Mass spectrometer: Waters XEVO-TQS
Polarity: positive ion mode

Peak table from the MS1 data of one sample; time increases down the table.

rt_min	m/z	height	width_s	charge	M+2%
3.38	123.179	2.9e6	16	-	-
3.38	234.987	2.8e6	18	-	-
3.38	88.405	2.0e6	20	-	-
3.42	423.425	4.8e6	12	-	-
3.42	352.995	4.0e6	22	-	-
3.42	423.041	3.2e6	12	-	-
3.42	195.157	3.0e6	49	-	-
3.42	234.923	3.0e6	22	-	-
3.42	129.007	2.9e6	67	-	-
3.42	293.768	2.7e6	22	-	-
3.42	344.351	2.5e6	22	-	-
3.42	114.021	2.3e6	31	-	-
3.42	239.149	2.2e6	16	-	-
3.42	198.871	2.2e6	22	-	-
3.45	326.743	3.3e6	16	-	-
3.45	292.551	3.0e6	45	-	-
3.45	283.075	2.8e6	27	-	-
3.45	237.292	2.6e6	29	-	-
3.45	87.636	2.6e6	47	-	-
3.45	226.662	2.3e6	18	-	-
3.45	113.829	2.3e6	20	-	-
3.45	199.319	2.3e6	20	-	-
3.45	278.273	2.2e6	22	-	-
3.45	178.828	2.1e6	24	-	-
3.48	317.203	5.9e6	8	-	-
3.48	316.947	5.5e6	8	-	-
3.48	161.282	3.3e6	20	-	-
3.48	311.120	2.7e6	31	-	-
3.48	198.807	2.6e6	20	-	-
3.48	74.443	2.5e6	18	-	-
3.48	176.843	2.4e6	18	-	-
3.48	239.405	2.1e6	20	-	-
3.52	227.623	2.8e6	20	-	-
3.52	311.376	2.6e6	10	-	-
3.52	311.184	2.5e6	20	-	-
3.55	283.267	2.8e6	41	-	-
3.55	216.801	2.6e6	29	-	-
3.55	177.099	2.3e6	14	-	-
3.55	177.419	2.1e6	16	-	-
3.55	238.893	1.9e6	14	-	-
3.59	226.726	4.0e6	57	-	-
3.59	177.163	3.0e6	90	-	-
3.59	194.069	2.9e6	10	-	-
3.59	217.121	2.8e6	27	-	-
3.59	193.941	2.6e6	10	-	-
3.59	195.285	2.6e6	57	-	-
3.59	123.243	2.3e6	14	-	-
3.59	236.844	2.3e6	18	-	-
3.59	113.893	2.3e6	33	-	-
3.62	227.431	4.9e6	120	-	-
3.62	445.833	3.4e6	12	-	-
3.62	222.436	3.3e6	12	-	-
3.62	327.128	3.1e6	16	-	-
3.62	445.321	3.1e6	14	-	-
3.62	295.625	3.0e6	43	-	-
3.62	219.170	2.5e6	41	-	-
3.62	250.931	2.2e6	16	-	-
3.62	218.850	2.2e6	14	-	-
3.62	128.686	2.0e6	20	-	-
3.65	221.860	3.7e6	65	-	-
3.65	234.474	3.0e6	51	-	-
3.65	281.474	2.9e6	51	-	-
3.65	160.642	2.7e6	43	-	-
3.65	327.064	2.7e6	24	-	-
3.65	326.807	2.2e6	16	-	-
3.69	353.251	3.6e6	8	-	-
3.69	353.187	3.2e6	12	-	-
3.69	224.037	2.4e6	45	-	-
3.72	131.120	5.1e6	8	-	-
3.72	445.257	4.6e6	12	-	-
3.72	131.248	4.3e6	12	-	-
3.72	221.732	4.0e6	31	-	-
3.72	281.282	3.4e6	18	-	-
3.72	223.845	3.4e6	16	-	-
3.72	114.085	2.9e6	22	-	-
3.76	430.788	1.2e7	12	-	-
3.76	432.388	4.2e6	20	-	-
3.76	128.750	4.0e6	61	-	-
3.76	311.056	2.1e6	16	-	-
3.76	327.512	2.0e6	16	-	-
3.79	431.172	2.0e7	10	-	-
3.79	431.108	1.8e7	10	-	-
3.79	431.364	1.8e7	12	-	-
3.79	431.300	1.7e7	8	-	-
3.79	431.492	1.6e7	12	-	-
3.79	430.852	1.5e7	6	-	-
3.79	431.684	1.2e7	10	-	-
3.79	431.748	1.1e7	10	-	-
3.79	431.812	1.1e7	6	-	-
3.79	431.876	7.5e6	10	-	-
3.79	446.922	4.4e6	6	-	-
3.79	432.324	4.2e6	8	-	-
3.79	432.196	3.9e6	10	-	-
3.79	222.372	3.3e6	88	-	-
3.79	128.942	3.3e6	53	-	-
3.79	235.307	3.0e6	49	-	-
3.79	219.106	3.0e6	49	-	-
3.79	391.284	2.8e6	16	-	-
3.79	128.878	2.8e6	51	-	-
3.79	129.071	2.5e6	51	-	-
3.79	158.016	2.3e6	43	-	-
3.79	237.100	2.3e6	33	-	-
3.79	223.909	2.3e6	27	-	-
3.79	294.280	2.1e6	27	-	-
3.86	327.320	2.4e6	18	-	-
3.86	238.316	2.4e6	27	-	-
3.86	226.662	2.3e6	18	-	-
3.86	147.962	2.3e6	33	-	-
3.86	239.149	2.3e6	22	-	-
3.86	148.538	2.2e6	37	-	-
3.86	326.936	2.0e6	31	-	-
3.86	311.504	1.7e6	18	-	-
3.89	194.325	3.1e6	35	-	-
3.89	219.234	3.0e6	41	-	-
3.93	218.850	2.9e6	12	-	-
3.93	161.218	2.9e6	39	-	-
3.93	216.929	2.5e6	41	-	-
3.93	310.992	2.2e6	24	-	-
3.93	198.743	1.9e6	12	-	-
3.96	467.282	4.7e6	12	-	-
3.96	177.483	2.7e6	27	-	-
3.96	301.324	2.1e6	10	-	-
3.99	237.356	2.3e6	8	-	-
3.99	182.478	2.2e6	24	-	-
3.99	216.993	2.0e6	12	-	-
4.03	217.441	3.3e6	8	-	-
4.03	74.443	3.2e6	39	-	-
4.03	149.691	3.1e6	24	-	-
4.03	117.928	2.7e6	18	-	-
4.03	294.024	2.6e6	20	-	-
4.03	283.139	2.5e6	20	-	-
4.03	216.865	2.4e6	16	-	-
4.03	138.997	2.0e6	24	-	-
4.03	138.933	2.0e6	10	-	-
4.06	296.201	3.9e6	29	-	-
4.06	294.536	3.5e6	73	-	-
4.06	123.051	3.4e6	39	-	-
4.06	296.457	2.9e6	16	-	-
4.06	283.075	2.8e6	24	-	-
4.06	283.267	2.8e6	14	-	-
4.06	114.277	2.7e6	20	-	-
4.06	292.551	2.6e6	16	-	-
4.06	147.578	2.4e6	12	-	-
4.06	198.807	2.3e6	16	-	-
4.06	177.227	2.3e6	18	-	-
4.06	149.947	2.2e6	27	-	-
4.06	311.184	2.1e6	22	-	-
4.06	282.883	2.1e6	16	-	-
4.10	194.197	4.3e6	90	-	-
4.10	177.355	3.7e6	35	-	-
4.10	352.995	3.3e6	8	-	-
4.10	177.291	3.1e6	33	-	-
4.10	179.020	3.0e6	35	-	-
4.10	283.331	3.0e6	16	-	-
4.10	150.075	3.0e6	31	-	-
4.10	171.592	2.9e6	12	-	-
4.10	352.867	2.6e6	10	-	-
4.10	219.170	2.6e6	18	-	-
4.10	283.523	2.5e6	20	-	-
4.10	311.056	2.3e6	16	-	-
4.10	282.755	2.2e6	10	-	-
4.10	118.248	2.2e6	29	-	-
4.10	129.135	2.1e6	14	-	-
4.10	308.879	1.9e6	14	-	-
4.13	467.538	7.2e6	14	-	-
4.13	467.218	5.8e6	12	-	-
4.13	467.410	3.3e6	12	-	-
4.13	149.883	2.5e6	20	-	-
4.13	179.212	2.4e6	27	-	-
4.13	194.709	2.4e6	22	-	-
4.13	281.538	2.2e6	12	-	-
4.13	148.154	2.2e6	18	-	-
4.16	195.221	3.2e6	31	-	-
4.16	176.843	3.2e6	55	-	-
4.16	194.901	3.1e6	10	-	-
4.16	117.736	2.7e6	27	-	-
4.16	179.084	2.6e6	53	-	-
4.16	160.706	2.5e6	59	-	-
4.16	251.123	2.0e6	24	-	-
4.16	296.265	1.8e6	14	-	-
4.20	114.213	3.2e6	75	-	-
4.20	108.962	3.0e6	14	-	-
4.20	109.026	3.0e6	20	-	-
4.20	122.859	2.7e6	37	-	-
4.20	117.864	2.4e6	18	-	-
4.20	179.340	2.3e6	27	-	-
4.20	117.671	2.0e6	20	-	-
4.20	224.357	2.0e6	16	-	-
4.20	123.179	1.9e6	29	-	-
4.23	150.011	3.2e6	12	-	-
4.23	178.892	3.1e6	24	-	-
4.23	193.812	2.6e6	18	-	-
4.23	237.292	2.4e6	14	-	-
4.23	217.377	2.4e6	27	-	-
4.23	172.040	2.3e6	16	-	-
4.27	293.704	3.2e6	16	-	-
4.27	344.287	2.7e6	20	-	-
4.27	178.828	2.7e6	20	-	-
4.30	193.941	3.6e6	35	-	-
4.30	122.218	2.8e6	27	-	-
